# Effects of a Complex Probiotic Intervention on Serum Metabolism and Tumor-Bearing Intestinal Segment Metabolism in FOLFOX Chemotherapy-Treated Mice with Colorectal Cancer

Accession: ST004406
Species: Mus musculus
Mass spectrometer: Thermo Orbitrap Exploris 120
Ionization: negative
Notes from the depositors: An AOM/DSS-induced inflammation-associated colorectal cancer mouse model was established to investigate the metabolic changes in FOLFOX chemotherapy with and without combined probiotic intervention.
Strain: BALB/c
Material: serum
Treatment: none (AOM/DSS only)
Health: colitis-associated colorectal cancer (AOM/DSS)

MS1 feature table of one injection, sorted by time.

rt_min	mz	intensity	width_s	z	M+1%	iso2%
4.17	321.063	2.9e4	4	-	-	-
4.17	100.933	2.7e4	4	-	-	-
4.17	327.001	2.6e4	4	-	-	-
4.17	264.965	2.6e4	3	-	-	-
4.19	262.952	2.5e5	5	-	-	-
4.19	340.930	8.0e4	2	-	-	-
4.19	132.995	7.3e4	33	-	-	-
4.19	282.947	7.2e4	12	-	-	-
4.19	243.895	3.4e4	6	-	-	-
4.19	364.950	2.9e4	6	-	-	-
4.19	212.969	2.8e4	4	-	-	-
4.20	111.008	8.8e5	3	1	5	-
4.20	85.029	5.9e5	2	1	5	-
4.20	200.965	1.1e5	11	-	-	-
4.21	101.024	6.1e5	5	-	-	-
4.21	174.992	3.2e4	41	-	-	-
4.21	246.981	3.0e4	29	-	-	-
4.21	187.024	2.8e4	7	-	-	-
4.21	155.034	2.5e4	46	-	-	-
4.23	171.006	1.5e5	9	-	-	-
4.23	173.965	1.3e5	36	-	-	-
4.23	101.981	7.2e4	35	-	-	-
4.23	110.970	6.0e4	12	-	-	-
4.23	298.922	4.0e4	8	-	-	-
4.23	260.088	2.4e4	4	-	-	-
4.24	303.082	2.1e5	3	-	-	-
4.24	212.980	2.1e5	3	-	-	-
4.24	285.072	1.3e5	3	-	-	-
4.25	230.039	3.0e4	24	-	-	-
4.27	305.022	3.0e4	43	-	-	-
4.28	189.040	2.3e4	6	-	-	-
4.28	300.048	2.2e4	9	-	-	-
4.31	595.770	4.9e4	6	2	67	-
4.31	192.972	2.3e4	32	-	-	-
4.32	175.024	3.6e5	4	1	6	-
4.32	157.014	3.7e4	4	-	-	-
4.33	181.009	2.7e4	33	-	-	-
4.35	217.991	3.0e4	22	-	-	-
4.36	141.016	9.7e5	7	-	-	-
4.36	328.983	2.3e4	30	-	-	-
4.37	281.240	4.0e4	9	-	-	-
4.37	345.015	2.7e4	33	-	-	-
4.39	274.975	3.5e4	33	-	-	-
4.39	344.957	2.9e4	33	-	-	-
4.39	616.192	2.7e4	3	-	-	-
4.40	794.823	1.1e5	3	2	66	-
4.43	387.025	2.9e4	37	-	-	-
4.44	710.814	1.1e5	5	2	70	-
4.45	158.993	1.8e5	5	-	-	-
4.45	660.291	7.7e4	4	2	62	-
4.49	174.988	1.8e5	16	-	-	-
4.49	239.039	1.1e5	36	-	-	-
4.51	381.008	2.6e4	33	-	-	-
4.52	781.317	3.4e5	4	2	74	-
4.52	143.991	8.2e4	42	-	-	-
4.52	520.542	3.5e4	3	-	-	-
4.53	203.103	3.4e4	9	-	-	-
4.53	236.064	3.3e4	31	-	-	-
4.56	818.851	1.7e6	5	2	81	-
4.56	141.016	9.3e5	7	-	-	-
4.56	768.327	4.4e5	5	2	84	-
4.56	829.842	1.7e5	4	2	75	-
4.56	196.994	1.3e5	67	-	-	-
4.56	545.565	1.1e5	4	3	89	-
4.56	840.832	6.5e4	4	2	70	-
4.56	90.984	6.4e4	5	-	-	-
4.56	837.828	6.3e4	4	2	77	-
4.56	779.318	5.6e4	3	1	28	-
4.56	91.040	4.8e4	5	-	-	-
4.56	242.051	4.4e4	56	-	-	-
4.56	848.818	3.6e4	5	2	102	-
4.56	673.705	2.5e4	6	-	-	-
4.56	91.095	2.4e4	3	-	-	-
4.56	512.217	2.2e4	3	-	-	-
4.57	161.009	4.4e4	24	-	-	-
4.57	787.317	3.9e4	6	2	89	-
4.57	102.027	3.9e4	20	-	-	-
4.57	105.989	3.6e4	33	-	-	-
4.57	299.005	3.5e4	45	-	-	-
4.57	870.619	3.1e4	9	-	-	-
4.57	859.810	2.5e4	6	-	-	-
4.59	796.323	7.8e4	6	2	90	-
4.59	871.020	3.2e4	12	-	-	-
4.59	259.022	2.8e4	11	-	-	-
4.59	223.019	2.5e4	46	-	-	-
4.60	896.901	5.6e4	4	2	99	-
4.60	899.877	5.5e4	3	2	110	-
4.60	162.030	2.4e4	49	-	-	-
4.60	463.010	2.4e4	35	-	-	-
4.61	101.024	7.7e5	22	-	-	-
4.61	804.320	3.0e5	2	2	76	-
4.61	1088.775	6.9e4	7	-	-	-
4.61	1088.526	5.9e4	6	-	-	-
4.61	967.354	4.7e4	9	3	203	-
4.61	870.819	4.2e4	10	-	-	-
4.61	1089.151	3.7e4	16	-	-	-
4.61	202.026	2.3e4	45	-	-	-
4.63	88.988	1.2e6	9	-	-	-
4.63	141.016	9.8e5	5	-	-	-
4.63	117.019	1.7e5	21	-	-	-
4.63	116.928	1.2e5	21	-	-	-
4.63	195.050	9.7e4	61	-	-	-
4.63	1088.899	6.9e4	19	-	-	-
4.63	408.973	5.3e4	21	-	-	-
4.63	967.466	4.5e4	26	3	146	-
4.63	302.146	4.1e4	7	-	-	-
4.63	242.079	3.9e4	8	-	-	-
4.63	181.014	3.0e4	57	-	-	-
4.63	305.000	2.8e4	16	-	-	-
4.63	274.989	2.5e4	23	-	-	-
4.64	967.245	2.6e4	10	-	-	-
4.65	163.024	3.1e4	29	-	-	-
4.65	360.951	2.5e4	23	-	-	-
4.67	1089.024	5.1e4	15	-	-	-
4.67	870.519	2.2e4	22	-	-	-
4.67	133.106	2.2e4	58	-	-	-
4.68	147.029	8.9e4	64	-	-	-
4.68	274.140	7.7e4	10	-	-	-
4.68	176.044	2.2e4	25	-	-	-
4.69	1088.650	5.8e4	14	-	-	-
4.69	968.021	5.2e4	6	-	-	-
4.69	824.250	4.3e4	5	2	108	-
4.69	368.058	3.1e4	17	-	-	-
4.69	155.065	2.5e4	33	-	-	-
4.71	871.121	2.7e4	5	-	-	-
4.73	101.024	5.2e5	8	-	-	-
4.73	340.930	9.5e4	19	-	-	-
4.73	118.998	3.4e4	35	-	-	-
4.73	99.008	2.6e4	44	-	-	-
4.73	170.991	2.2e4	38	-	-	-
4.74	141.016	9.1e5	19	-	-	-
4.74	154.062	3.6e5	43	-	-	-
4.74	116.928	1.7e5	7	-	-	-
4.74	425.080	7.6e4	15	-	-	-
4.74	611.143	5.7e4	14	-	-	-
4.76	290.953	2.9e4	9	-	-	-
4.76	78.959	2.6e4	26	-	-	-
4.77	967.910	5.0e4	19	-	-	-
4.77	870.919	2.2e4	14	-	-	-
4.78	270.002	3.9e4	39	-	-	-
4.78	1088.401	3.1e4	10	-	-	-
4.78	282.957	2.7e4	13	-	-	-
4.80	372.969	1.1e5	12	-	-	-
4.80	967.577	7.1e4	8	-	-	-
4.80	205.035	5.2e4	19	-	-	-
4.80	283.255	3.9e4	40	-	-	-
4.80	968.134	3.4e4	5	-	-	-
4.80	191.034	2.2e4	15	-	-	-
4.81	116.928	1.8e5	6	-	-	-
4.81	213.085	6.4e4	8	-	-	-
4.81	191.010	6.4e4	19	-	-	-
4.81	216.059	4.7e4	9	-	-	-
4.81	298.931	2.2e4	21	-	-	-
4.82	178.972	3.1e4	30	-	-	-
4.82	415.016	2.9e4	11	-	-	-
4.82	337.040	2.6e4	15	-	-	-
4.83	294.992	3.0e5	13	1	9	-
4.83	103.040	2.7e5	49	-	-	-
4.83	130.087	1.2e5	31	-	-	-
4.83	293.996	8.0e4	13	-	-	-
4.83	87.008	5.9e4	37	-	-	-
4.83	870.719	3.4e4	9	-	-	-
4.85	111.008	2.9e5	12	1	9	-
4.85	96.969	1.8e5	28	-	-	-
4.85	174.946	5.7e4	30	-	-	-
4.85	371.973	3.2e4	11	-	-	-
4.85	110.024	2.5e4	14	-	-	-
4.86	131.082	2.1e5	16	1	7	-
4.86	385.006	3.0e4	10	-	-	-
4.87	305.047	3.4e4	15	-	-	-
4.87	967.243	2.4e4	7	-	-	-
4.88	173.104	2.9e5	20	1	8	-
4.88	145.098	2.4e5	2	-	-	-
4.88	116.071	1.1e5	13	-	-	-
4.88	255.106	6.3e4	26	-	-	-
4.88	258.081	3.5e4	14	-	-	-
4.88	117.055	2.4e4	44	-	-	-
4.90	293.062	2.4e4	15	-	-	-
4.92	348.041	5.8e4	34	-	-	-
4.93	319.062	1.2e5	20	-	-	-
4.93	307.150	7.7e4	22	-	-	-
4.93	320.047	5.0e4	23	-	-	-
4.93	165.040	3.3e4	66	-	-	-
4.93	341.191	2.7e4	12	-	-	-
4.95	145.098	6.5e5	6	1	8	-
4.95	230.075	1.0e5	29	-	-	-
4.95	313.185	4.5e4	15	-	-	-
4.96	398.122	9.8e4	19	1	18	-
4.97	116.928	1.5e5	7	-	-	-
4.97	330.031	7.3e4	22	-	-	-
4.97	265.056	3.4e4	16	-	-	-
4.97	234.913	3.2e4	29	-	-	-
4.97	299.169	2.4e4	12	-	-	-
4.97	469.160	2.4e4	17	-	-	-
4.98	279.996	3.8e4	27	-	-	-
4.98	385.933	2.8e4	21	-	-	-
5.00	278.000	5.0e5	30	-	-	-
5.00	278.999	5.0e4	30	-	-	-
5.00	328.026	2.2e4	37	-	-	-
5.01	373.896	9.5e4	27	-	-	-
